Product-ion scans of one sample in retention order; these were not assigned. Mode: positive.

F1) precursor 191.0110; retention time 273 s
129.9664 [6] 145.0123 [12] 149.9021 [8] 150.8956 [11] 151.0402 [6] 162.0121 [12] 166.9885 [5] 188.9989 [17] 191.0103 [100].

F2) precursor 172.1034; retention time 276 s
83.0466 [8] 87.0103 [7] 98.0596 [8] 106.9238 [9] 111.0384 [8] 115.9239 [8] 153.0089 [7] 153.0568 [9] 155.9144 [8] 172.1028 [100].

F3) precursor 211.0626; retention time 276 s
86.0630 [17] 87.0618 [3] 98.0196 [5] 110.0596 [2] 114.0474 [5] 127.0349 [2] 154.0129 [5] 167.0896 [3] 183.0778 [8] 211.0623 [100].

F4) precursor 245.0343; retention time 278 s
111.9828 [10] 120.0346 [65] 130.0161 [9] 131.0245 [13] 165.0772 [10] 172.0370 [13] 186.0877 [11] 217.0539 [14] 243.1928 [15] 245.0353 [100].

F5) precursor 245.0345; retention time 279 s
120.0327 [48] 139.9845 [9] 152.9421 [10] 154.0106 [34] 155.0199 [13] 203.0553 [10] 206.9799 [17] 235.0313 [14] 235.9462 [10] 245.0360 [100].

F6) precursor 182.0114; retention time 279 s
98.9432 [11] 138.0199 [10] 140.0038 [10] 153.0455 [10] 153.0816 [16] 155.0570 [30] 164.0101 [22] 168.9897 [18] 179.0195 [10] 182.0112 [100].

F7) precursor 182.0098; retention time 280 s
110.0256 [10] 122.9968 [10] 138.0145 [11] 140.0138 [12] 153.0792 [11] 155.0479 [10] 159.9067 [9] 159.9912 [10] 164.0051 [22] 182.0115 [100].

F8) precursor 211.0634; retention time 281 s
86.0624 [12] 98.0231 [7] 114.0484 [6] 124.0179 [2] 127.0381 [2] 138.0740 [4] 154.0107 [4] 183.0790 [8] 184.0873 [2] 211.0639 [100].

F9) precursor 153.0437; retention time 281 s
93.0164 [8] 95.9802 [9] 121.0319 [8] 122.0294 [8] 123.0436 [36] 134.9370 [11] 135.0370 [30] 138.9700 [8] 145.0043 [11] 153.0443 [100].

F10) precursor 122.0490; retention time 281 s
79.0252 [13] 95.0037 [6] 103.0146 [9] 105.0293 [100] 106.0329 [6] 108.9854 [9] 122.0492 [19].

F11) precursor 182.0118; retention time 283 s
86.0617 [14] 96.0437 [19] 125.0153 [16] 127.0744 [22] 138.0145 [27] 152.9521 [16] 153.0796 [64] 163.0280 [17] 164.0077 [39] 182.0110 [100].

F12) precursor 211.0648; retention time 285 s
83.9998 [1] 84.9307 [1] 86.0629 [12] 98.0223 [4] 114.0491 [3] 138.0743 [5] 154.0127 [4] 155.0961 [1] 183.0778 [8] 211.0638 [100].

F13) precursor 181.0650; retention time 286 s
83.0299 [36] 85.0377 [23] 99.0084 [19] 109.0284 [22] 122.9953 [39] 131.9825 [19] 139.0005 [21] 140.8971 [25] 151.0871 [19] 181.0679 [100].

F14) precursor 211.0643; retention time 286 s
83.0558 [2] 86.0632 [14] 87.0663 [2] 98.0209 [6] 114.0462 [3] 154.0129 [6] 166.0592 [2] 183.0761 [6] 189.0103 [2] 211.0650 [100].

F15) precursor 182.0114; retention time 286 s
121.0300 [11] 123.0417 [19] 127.0731 [27] 140.0038 [15] 153.0820 [20] 155.0583 [14] 163.0271 [11] 164.0072 [37] 168.9931 [12] 182.0086 [100].

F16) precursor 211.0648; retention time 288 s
86.0633 [22] 87.0594 [3] 98.0199 [6] 114.0463 [4] 139.0804 [2] 154.0152 [11] 178.0482 [2] 183.0850 [3] 184.0827 [2] 211.0649 [100].

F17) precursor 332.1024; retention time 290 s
95.0470 [6] 102.0170 [6] 104.0126 [36] 109.0601 [7] 132.9783 [13] 150.0022 [100] 151.0047 [6] 151.0157 [8] 238.1224 [8] 284.1162 [23].

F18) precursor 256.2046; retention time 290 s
117.0478 [10] 125.0845 [10] 163.0716 [10] 173.0899 [15] 196.0399 [19] 197.0590 [20] 239.0936 [19] 239.1439 [11] 244.9419 [11] 256.2039 [100].

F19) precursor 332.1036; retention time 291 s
86.0631 [14] 93.0388 [17] 104.0118 [65] 150.0015 [100] 151.0056 [14] 151.9902 [12] 189.9189 [14] 216.9284 [11] 284.1168 [25] 321.9825 [12].

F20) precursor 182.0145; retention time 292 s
86.9806 [10] 110.0376 [11] 110.0569 [11] 127.0742 [20] 153.0828 [15] 155.0624 [21] 156.0103 [14] 156.0661 [13] 159.9081 [17] 182.0159 [100].

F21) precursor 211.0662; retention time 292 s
86.0642 [12] 98.0231 [6] 114.0471 [6] 138.0747 [2] 154.0147 [7] 155.0229 [2] 155.0983 [4] 183.0818 [3] 184.0922 [2] 211.0659 [100].

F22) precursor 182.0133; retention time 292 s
87.0689 [10] 97.0417 [11] 121.0312 [14] 125.9894 [10] 127.0769 [10] 136.9863 [9] 153.0861 [16] 155.0621 [12] 177.8924 [9] 182.0145 [100].

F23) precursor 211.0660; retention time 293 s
86.0487 [2] 86.0634 [11] 98.0236 [4] 114.0488 [9] 138.0753 [3] 153.0130 [2] 154.0139 [4] 156.0964 [1] 183.0807 [7] 211.0665 [100].

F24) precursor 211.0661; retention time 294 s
86.0633 [12] 98.0224 [9] 114.0498 [6] 138.0761 [8] 154.0195 [4] 154.0463 [1] 180.0130 [2] 183.0813 [4] 194.0032 [2] 211.0671 [100].

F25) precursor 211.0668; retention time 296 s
86.0638 [10] 98.0229 [8] 114.0506 [2] 138.0764 [3] 139.0767 [1] 153.0070 [1] 154.0184 [2] 155.0210 [1] 183.0814 [5] 211.0665 [100].

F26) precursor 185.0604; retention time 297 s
84.9274 [38] 94.9956 [27] 114.0497 [39] 122.0384 [48] 140.0587 [67] 143.9470 [47] 158.0856 [31] 161.0180 [42] 170.0101 [25] 185.0584 [100].

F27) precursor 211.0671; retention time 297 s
84.0497 [1] 86.0647 [16] 98.0249 [7] 114.0492 [5] 138.0771 [6] 154.0140 [3] 155.0983 [4] 166.0602 [2] 183.0797 [3] 211.0669 [100].

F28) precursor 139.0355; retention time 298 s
80.9172 [4] 96.0332 [5] 109.0354 [16] 110.0441 [4] 121.0313 [42] 122.0189 [6] 125.1521 [4] 126.9270 [3] 127.9793 [4] 139.0347 [100].

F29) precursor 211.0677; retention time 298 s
86.0645 [12] 98.0230 [7] 114.0505 [5] 115.9740 [2] 127.0389 [2] 154.0174 [11] 155.0949 [4] 180.0100 [2] 183.0827 [6] 211.0670 [100].

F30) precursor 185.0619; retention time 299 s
85.8925 [9] 86.0657 [21] 114.0485 [13] 114.9149 [8] 127.0409 [9] 138.0206 [19] 140.0560 [12] 141.0941 [9] 157.0770 [16] 185.0597 [100].

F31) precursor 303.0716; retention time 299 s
136.0197 [22] 152.9190 [14] 152.9467 [53] 170.9516 [55] 221.0186 [38] 237.0082 [44] 238.9373 [14] 285.0627 [14] 301.0286 [16] 303.0729 [100].

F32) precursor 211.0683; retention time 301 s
86.0639 [28] 87.0689 [4] 98.0242 [11] 114.0497 [5] 138.0761 [7] 139.0814 [3] 154.0193 [8] 169.0364 [2] 183.0853 [8] 211.0678 [100].

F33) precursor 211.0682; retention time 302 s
86.0648 [10] 98.0283 [5] 114.0498 [4] 138.0782 [3] 153.0115 [2] 154.0215 [3] 155.0914 [2] 165.0748 [1] 183.0807 [8] 211.0692 [100].

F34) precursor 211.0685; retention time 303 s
86.0645 [10] 98.0241 [9] 114.0454 [2] 125.0242 [2] 154.0182 [4] 166.0363 [2] 183.0838 [6] 189.0166 [2] 194.0688 [1] 211.0684 [100].

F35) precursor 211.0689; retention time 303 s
86.0647 [20] 87.0665 [2] 98.0243 [6] 114.0508 [4] 133.0173 [2] 138.0785 [6] 154.0185 [10] 183.0835 [8] 184.0878 [3] 211.0689 [100].

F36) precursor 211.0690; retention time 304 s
86.0642 [18] 98.0245 [5] 110.0264 [3] 114.0467 [4] 137.0212 [2] 138.0769 [3] 154.0145 [6] 155.0957 [4] 183.0833 [9] 211.0694 [100].

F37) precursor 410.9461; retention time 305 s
170.9697 [3] 205.0260 [3] 209.9632 [3] 225.9830 [3] 285.9415 [4] 290.0107 [3] 290.9377 [3] 351.9694 [3] 370.8959 [3] 410.9479 [100].

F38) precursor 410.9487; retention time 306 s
126.0857 [4] 167.0602 [5] 170.9580 [4] 300.9696 [4] 326.0424 [4] 363.9781 [4] 367.8714 [5] 392.1652 [4] 408.9387 [5] 410.9485 [100].

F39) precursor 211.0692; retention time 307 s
84.9289 [2] 86.0644 [17] 98.0239 [8] 114.0530 [2] 137.0284 [2] 138.0755 [2] 154.0208 [5] 155.0993 [4] 167.0952 [2] 211.0713 [100].

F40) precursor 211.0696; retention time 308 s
86.0648 [14] 98.0238 [6] 114.0493 [5] 138.0782 [2] 154.0178 [6] 155.0216 [2] 168.0953 [1] 175.0323 [1] 183.0828 [7] 211.0706 [100].

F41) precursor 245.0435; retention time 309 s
98.0280 [12] 120.0371 [100] 124.0430 [35] 147.9180 [13] 152.0571 [13] 154.0111 [21] 197.0620 [15] 200.0453 [15] 221.0719 [34] 245.0446 [99].

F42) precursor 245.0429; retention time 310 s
98.0257 [15] 120.0398 [25] 153.0138 [8] 188.0386 [9] 195.9928 [10] 199.0487 [11] 209.0501 [10] 217.0611 [19] 243.0521 [9] 245.0434 [100].

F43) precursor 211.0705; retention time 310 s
86.0658 [19] 98.0235 [5] 114.0494 [2] 115.9592 [2] 137.0776 [2] 138.0798 [8] 154.0172 [5] 183.0840 [9] 185.0990 [2] 211.0704 [100].

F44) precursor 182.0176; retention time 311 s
121.0325 [13] 133.0354 [13] 138.0224 [26] 155.0639 [45] 155.0965 [14] 156.0593 [18] 158.0093 [15] 164.0139 [14] 165.0463 [15] 182.0186 [100].

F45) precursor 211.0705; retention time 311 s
86.0657 [17] 98.0243 [8] 99.0334 [2] 114.0498 [3] 130.9529 [2] 138.0788 [4] 154.0209 [7] 183.0863 [7] 184.0892 [2] 211.0708 [100].

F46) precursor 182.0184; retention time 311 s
136.0273 [19] 138.0135 [22] 140.0319 [13] 153.0815 [33] 153.8530 [13] 155.0627 [32] 155.0915 [13] 161.0321 [18] 168.9986 [25] 182.0167 [100].

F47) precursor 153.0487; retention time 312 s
83.0191 [5] 84.0149 [5] 84.0489 [15] 95.0522 [5] 122.0593 [6] 123.0474 [18] 135.0413 [10] 146.9163 [8] 146.9480 [4] 153.0456 [100].

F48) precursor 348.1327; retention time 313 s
120.0384 [100] 136.0032 [9] 166.0278 [100] 167.0351 [16] 176.9474 [8] 181.0087 [8] 189.9740 [8] 215.9338 [8] 286.9802 [8] 324.9407 [9].

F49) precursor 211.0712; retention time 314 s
86.0658 [14] 98.0265 [5] 114.0508 [2] 133.0369 [2] 138.0819 [5] 153.0126 [3] 154.0177 [5] 183.0838 [7] 187.0063 [2] 211.0713 [100].

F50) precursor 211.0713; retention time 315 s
86.0658 [22] 98.0236 [6] 114.0493 [8] 127.0427 [2] 138.0781 [3] 151.1025 [2] 154.0209 [5] 166.0593 [2] 183.0873 [5] 211.0719 [100].

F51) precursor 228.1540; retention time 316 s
86.0660 [13] 114.0128 [6] 125.0471 [6] 144.9317 [6] 181.0334 [50] 198.0348 [8] 199.0190 [8] 203.0425 [6] 222.0750 [7] 228.1556 [100].

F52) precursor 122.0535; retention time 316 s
77.0109 [10] 105.0331 [100] 106.0372 [7].

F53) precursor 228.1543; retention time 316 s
86.0672 [8] 96.0604 [4] 98.0248 [4] 104.9979 [4] 116.0630 [4] 125.0261 [8] 181.0363 [18] 182.0987 [4] 213.0895 [4] 228.1549 [100].

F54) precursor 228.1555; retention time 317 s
86.0648 [15] 90.9451 [11] 125.0280 [11] 134.9202 [10] 141.0566 [9] 180.9637 [11] 181.0368 [100] 182.0389 [10] 211.0371 [18] 228.1551 [53].

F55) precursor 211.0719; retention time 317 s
86.0661 [16] 98.0232 [5] 114.0503 [3] 138.0788 [3] 154.0177 [9] 155.1035 [5] 165.0445 [2] 167.0066 [2] 183.0863 [8] 211.0726 [100].

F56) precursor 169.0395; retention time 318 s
98.0257 [11] 102.9907 [8] 113.0549 [9] 122.0431 [11] 139.0818 [12] 140.0784 [8] 141.0505 [11] 154.0108 [9] 159.9650 [12] 169.0398 [100].

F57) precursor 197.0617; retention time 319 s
98.0277 [6] 124.0697 [3] 141.0942 [1] 153.0175 [2] 154.0251 [3] 155.0215 [1] 169.0771 [11] 173.1720 [1] 178.8965 [1] 197.0625 [100].

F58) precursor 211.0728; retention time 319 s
86.0657 [21] 98.0256 [7] 99.0307 [3] 114.0512 [6] 138.0815 [3] 154.0194 [9] 155.0277 [3] 155.1030 [3] 184.0855 [3] 211.0728 [100].

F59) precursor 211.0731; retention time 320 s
86.0663 [14] 98.0294 [4] 114.0512 [4] 115.9604 [3] 138.0814 [3] 154.0170 [5] 155.0247 [2] 155.1020 [3] 183.0868 [13] 211.0732 [100].

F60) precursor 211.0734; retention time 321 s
86.0655 [14] 98.0264 [4] 114.0508 [2] 138.0821 [4] 153.0156 [2] 154.0202 [4] 166.0681 [2] 171.0542 [2] 183.0910 [8] 211.0725 [100].

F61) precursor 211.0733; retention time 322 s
86.0690 [11] 98.0244 [3] 114.0535 [7] 138.0815 [3] 153.0139 [4] 154.0199 [10] 155.0279 [3] 155.1033 [3] 183.0894 [7] 211.0738 [100].

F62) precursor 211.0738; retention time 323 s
86.0663 [14] 98.0265 [10] 114.0503 [4] 138.0791 [5] 153.0137 [2] 154.0251 [2] 155.1041 [2] 167.0657 [2] 183.0894 [13] 211.0737 [100].

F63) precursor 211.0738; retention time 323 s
85.0787 [1] 86.0668 [13] 87.0623 [1] 98.0249 [5] 114.0518 [3] 138.0811 [3] 154.0263 [1] 155.1004 [2] 183.0875 [6] 211.0743 [100].

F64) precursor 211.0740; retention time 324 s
86.0668 [13] 87.0713 [2] 98.0231 [3] 99.0323 [1] 114.0540 [4] 138.0840 [4] 154.0199 [3] 167.1047 [1] 183.0882 [8] 211.0738 [100].

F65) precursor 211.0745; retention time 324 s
86.0676 [21] 98.0282 [6] 114.0559 [3] 138.0835 [2] 152.0132 [2] 153.0165 [2] 154.0247 [8] 155.1045 [2] 183.0885 [8] 211.0737 [100].

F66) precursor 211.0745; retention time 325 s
86.0671 [13] 98.0278 [8] 113.0327 [2] 114.0515 [2] 138.0807 [7] 140.0879 [2] 154.0198 [3] 183.0875 [12] 188.0119 [2] 211.0740 [100].

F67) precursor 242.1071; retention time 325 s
84.0525 [12] 120.0416 [6] 122.0446 [6] 129.0582 [8] 141.0578 [13] 152.0949 [18] 200.1355 [8] 225.0484 [7] 225.0854 [66] 242.1058 [100].

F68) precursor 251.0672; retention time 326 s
108.9981 [4] 110.0342 [19] 129.0531 [3] 137.0628 [5] 138.0114 [3] 143.0503 [4] 224.0868 [3] 229.0278 [5] 230.9759 [4] 251.0693 [100].

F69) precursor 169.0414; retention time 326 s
84.9840 [11] 109.0378 [23] 110.0570 [15] 110.9358 [10] 138.0113 [15] 138.0665 [10] 141.0560 [27] 151.0396 [13] 157.1201 [9] 169.0419 [100].

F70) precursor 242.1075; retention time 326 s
84.0527 [19] 85.0077 [14] 86.0652 [26] 96.0489 [16] 141.0534 [26] 181.0390 [19] 200.1312 [33] 225.0862 [73] 226.0907 [14] 242.1081 [100].

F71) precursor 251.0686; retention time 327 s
84.0521 [7] 86.0662 [9] 95.0238 [6] 110.0347 [20] 152.8710 [8] 195.0503 [12] 215.9557 [6] 223.0998 [13] 235.0107 [6] 251.0710 [100].

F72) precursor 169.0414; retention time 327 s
97.0324 [7] 98.0281 [11] 122.0441 [5] 133.0269 [7] 141.0547 [17] 141.0908 [10] 151.0677 [8] 154.0159 [15] 169.0450 [100].

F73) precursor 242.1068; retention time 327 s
84.0524 [11] 85.0092 [13] 86.0654 [15] 113.0687 [15] 141.0560 [22] 147.0670 [11] 200.1349 [71] 225.0858 [73] 226.0832 [14] 242.1079 [100].

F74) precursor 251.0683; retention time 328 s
86.0679 [16] 110.0339 [30] 125.0301 [8] 138.0877 [11] 195.0474 [10] 211.0650 [8] 219.8780 [8] 223.0806 [9] 234.0508 [13] 251.0710 [100].

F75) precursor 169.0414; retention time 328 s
74.9071 [11] 84.9286 [8] 86.0720 [9] 122.0391 [8] 126.9498 [8] 136.0086 [16] 139.9341 [6] 141.0586 [8] 166.0158 [8] 169.0411 [100].

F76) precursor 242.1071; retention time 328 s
84.0532 [9] 96.0488 [10] 141.0573 [21] 154.0210 [9] 181.0392 [9] 197.0972 [11] 200.1358 [67] 225.0876 [68] 226.0920 [10] 242.1069 [100].

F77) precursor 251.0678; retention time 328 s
95.0286 [12] 110.0342 [28] 111.0309 [8] 136.0262 [5] 138.0234 [12] 166.0087 [5] 195.0547 [6] 211.0579 [6] 217.0361 [7] 251.0699 [100].

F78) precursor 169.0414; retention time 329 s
84.9358 [11] 124.0768 [12] 139.0425 [11] 141.0501 [12] 141.9962 [11] 145.0177 [14] 150.0492 [12] 151.0368 [11] 153.0169 [14] 169.0417 [100].

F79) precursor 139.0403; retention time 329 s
94.0327 [5] 109.0410 [4] 121.0370 [16] 122.0332 [6] 139.0418 [100].

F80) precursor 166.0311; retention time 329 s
84.9280 [11] 95.0302 [15] 120.0407 [100] 122.0396 [10] 123.0028 [11] 125.9453 [10] 135.0507 [13] 139.0825 [19] 148.0338 [10] 166.0308 [22].

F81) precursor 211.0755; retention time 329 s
86.0687 [20] 98.0276 [4] 99.0296 [3] 114.0523 [4] 138.0803 [4] 140.0938 [5] 154.0228 [4] 168.0155 [2] 183.0915 [7] 211.0741 [100].

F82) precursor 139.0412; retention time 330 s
84.0503 [8] 109.0399 [7] 115.9346 [11] 120.0054 [5] 121.0372 [34] 139.0392 [100].

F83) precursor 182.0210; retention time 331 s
86.0661 [16] 109.0001 [9] 113.9261 [7] 138.0744 [7] 153.0781 [7] 156.0182 [8] 169.0055 [9] 172.9449 [8] 175.0717 [7] 182.0219 [100].

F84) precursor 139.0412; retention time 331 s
109.0361 [25] 120.9995 [9] 121.0329 [10] 139.0415 [100].

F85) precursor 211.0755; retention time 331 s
86.0670 [21] 97.0312 [2] 98.0257 [12] 114.0585 [5] 127.0313 [2] 139.0291 [3] 154.0185 [8] 166.0676 [3] 183.0900 [13] 211.0754 [100].

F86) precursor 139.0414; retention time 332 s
80.0222 [4] 98.0236 [3] 111.0531 [5] 112.0385 [9] 120.0031 [6] 121.0357 [16] 122.0369 [4] 139.0399 [100].

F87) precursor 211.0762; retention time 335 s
86.0684 [23] 98.0257 [2] 114.0534 [3] 138.0819 [4] 139.0882 [2] 154.0218 [3] 168.0835 [2] 183.0942 [2] 184.0917 [2] 211.0775 [100].

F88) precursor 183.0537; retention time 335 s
86.0674 [59] 110.0372 [22] 127.0872 [24] 140.0076 [23] 147.0469 [31] 155.0681 [31] 163.0097 [25] 164.0182 [99] 179.9625 [25] 183.0546 [100].

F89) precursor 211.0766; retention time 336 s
86.0679 [15] 98.0283 [9] 110.0190 [3] 127.0462 [2] 138.0844 [8] 154.0262 [3] 155.1046 [1] 183.0896 [3] 185.0956 [1] 211.0777 [100].

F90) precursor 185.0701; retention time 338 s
86.0692 [27] 112.0748 [13] 143.9989 [11] 145.9096 [13] 156.0742 [11] 161.9186 [33] 170.0100 [11] 173.0229 [11] 179.9202 [18] 185.0692 [100].

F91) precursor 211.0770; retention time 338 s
86.0671 [11] 86.0851 [2] 98.0277 [6] 113.0335 [2] 114.0536 [4] 138.0862 [3] 154.0224 [4] 155.1055 [5] 183.0923 [8] 211.0777 [100].

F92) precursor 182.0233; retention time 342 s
81.9946 [9] 120.0098 [11] 121.0366 [14] 126.9773 [9] 138.0235 [13] 152.9605 [12] 155.0686 [23] 156.0134 [11] 160.0003 [12] 182.0245 [100].

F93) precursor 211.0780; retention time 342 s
86.0684 [11] 98.0290 [6] 113.0708 [2] 114.0534 [3] 138.0860 [5] 153.0193 [2] 154.0267 [3] 183.0927 [6] 185.0146 [2] 211.0778 [100].

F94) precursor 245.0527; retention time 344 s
91.0008 [12] 91.0138 [16] 120.0430 [28] 121.0556 [13] 153.0121 [13] 154.0247 [13] 212.0753 [11] 217.0666 [10] 221.0830 [11] 245.0513 [100].

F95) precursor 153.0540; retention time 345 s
84.0494 [10] 109.0278 [10] 110.9899 [12] 122.0343 [8] 123.0608 [14] 125.0622 [17] 133.0310 [12] 135.0494 [11] 146.9840 [9] 153.0573 [100].

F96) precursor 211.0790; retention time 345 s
86.0687 [18] 87.0723 [3] 98.0299 [3] 114.0531 [7] 138.0818 [4] 154.0230 [7] 155.1063 [3] 183.0867 [2] 194.0662 [2] 211.0780 [100].

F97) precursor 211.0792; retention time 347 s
86.0688 [21] 98.0286 [8] 99.0525 [2] 114.0380 [2] 114.0560 [4] 138.0876 [3] 143.0747 [2] 154.0244 [12] 183.0908 [6] 211.0788 [100].

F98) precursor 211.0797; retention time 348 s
86.0686 [16] 98.0290 [5] 114.0565 [2] 138.0859 [5] 154.0267 [7] 155.1093 [2] 156.1160 [2] 165.0272 [2] 183.0945 [7] 211.0804 [100].

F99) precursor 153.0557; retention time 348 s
124.0571 [9] 135.0522 [17] 153.0537 [100].

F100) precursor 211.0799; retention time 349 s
86.0684 [18] 98.0268 [15] 127.0475 [3] 135.0359 [2] 137.0373 [2] 138.0782 [5] 139.0705 [2] 154.0242 [12] 194.0732 [2] 211.0797 [100].

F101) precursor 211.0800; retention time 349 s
86.0685 [23] 87.0741 [2] 98.0308 [6] 111.9921 [2] 114.0554 [7] 138.0844 [4] 154.0290 [5] 183.0904 [6] 187.0158 [2] 211.0805 [100].

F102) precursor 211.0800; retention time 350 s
86.0688 [16] 98.0300 [8] 114.0578 [3] 138.0862 [3] 147.0476 [2] 151.0616 [2] 153.0255 [2] 154.0242 [3] 168.0579 [2] 211.0797 [100].

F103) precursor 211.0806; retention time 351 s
86.0693 [14] 98.0277 [3] 114.0544 [5] 138.0841 [3] 140.0978 [3] 154.0263 [8] 171.1482 [2] 183.0919 [5] 189.0345 [3] 211.0809 [100].

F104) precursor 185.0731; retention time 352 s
84.0519 [12] 86.0706 [13] 87.0730 [13] 100.0063 [13] 111.0020 [18] 118.9310 [20] 152.0252 [19] 164.0380 [16] 166.0256 [12] 185.0740 [100].

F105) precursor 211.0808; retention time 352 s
86.0685 [12] 98.0282 [19] 99.0310 [3] 114.0600 [2] 138.0855 [6] 139.0515 [2] 154.0264 [7] 155.1108 [3] 183.0953 [9] 211.0800 [100].

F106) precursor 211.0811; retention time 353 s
86.0686 [19] 87.0713 [3] 98.0292 [15] 114.0577 [8] 138.0856 [5] 154.0287 [3] 155.1068 [4] 183.0956 [6] 194.0587 [3] 211.0806 [100].

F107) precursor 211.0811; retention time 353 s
86.0691 [13] 98.0311 [12] 125.0609 [2] 138.0891 [2] 146.9553 [2] 155.0324 [2] 155.1098 [3] 183.0926 [5] 184.0987 [3] 211.0817 [100].

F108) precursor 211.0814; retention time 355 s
86.0683 [13] 98.0305 [8] 114.0593 [4] 115.0557 [2] 138.0872 [5] 139.0852 [3] 154.0308 [5] 155.1023 [2] 183.0958 [5] 211.0817 [100].

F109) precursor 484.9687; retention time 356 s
208.9592 [3] 224.9772 [3] 226.9717 [4] 256.8186 [3] 273.0456 [3] 273.1733 [3] 281.0508 [3] 299.9650 [3] 300.9720 [3] 484.9698 [100].

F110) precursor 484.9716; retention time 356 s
166.9995 [2] 191.9483 [2] 223.9982 [2] 225.0002 [2] 226.9612 [2] 273.9799 [2] 298.9960 [3] 300.9670 [2] 345.3614 [2] 484.9691 [100].

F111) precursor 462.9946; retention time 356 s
167.0040 [12] 222.9970 [71] 224.9776 [100] 226.9695 [13] 282.9513 [14] 284.9263 [17] 296.9932 [27] 298.9732 [75] 299.9701 [15] 354.9693 [17].

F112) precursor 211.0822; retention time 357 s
86.0702 [17] 96.0173 [2] 98.0298 [10] 127.0486 [3] 129.9446 [3] 138.0846 [6] 154.0256 [7] 180.0273 [3] 183.0938 [5] 211.0824 [100].

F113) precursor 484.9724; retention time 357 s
169.0022 [5] 209.0307 [6] 233.0557 [10] 298.9908 [5] 300.9747 [5] 301.9698 [5] 313.9289 [6] 378.8376 [5] 438.8244 [5] 484.9711 [100].

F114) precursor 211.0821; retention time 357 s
86.0702 [23] 97.0602 [2] 98.0311 [7] 127.0512 [4] 138.0891 [5] 153.0227 [3] 154.0257 [5] 166.0715 [3] 183.0951 [10] 211.0822 [100].

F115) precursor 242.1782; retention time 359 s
85.0162 [5] 88.0485 [9] 95.0169 [5] 95.0832 [7] 120.0438 [7] 141.0602 [7] 197.0961 [14] 227.0447 [6] 231.0699 [8] 242.1771 [100].

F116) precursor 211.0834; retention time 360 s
82.0402 [1] 86.0707 [18] 98.0304 [4] 111.9917 [2] 114.0596 [2] 138.0880 [3] 183.0948 [8] 184.1008 [2] 192.0432 [1] 211.0834 [100].

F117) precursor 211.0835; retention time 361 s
86.0710 [11] 98.0310 [4] 114.0562 [2] 138.0865 [6] 152.9994 [2] 154.0263 [3] 155.1096 [2] 175.0763 [2] 183.0977 [12] 211.0826 [100].

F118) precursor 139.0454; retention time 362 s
95.0393 [10] 96.0397 [11] 99.9692 [9] 109.0448 [10] 116.9322 [6] 121.0408 [37] 139.0443 [100].

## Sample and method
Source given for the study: Escherichia coli
Acquired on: maXis 4G
Study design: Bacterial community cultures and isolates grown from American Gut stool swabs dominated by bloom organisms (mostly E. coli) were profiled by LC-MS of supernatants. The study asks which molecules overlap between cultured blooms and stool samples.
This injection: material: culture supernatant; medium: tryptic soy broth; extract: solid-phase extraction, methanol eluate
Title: AMG Bloom Attack
Keywords: bacteria, cultures, bloom
Accession: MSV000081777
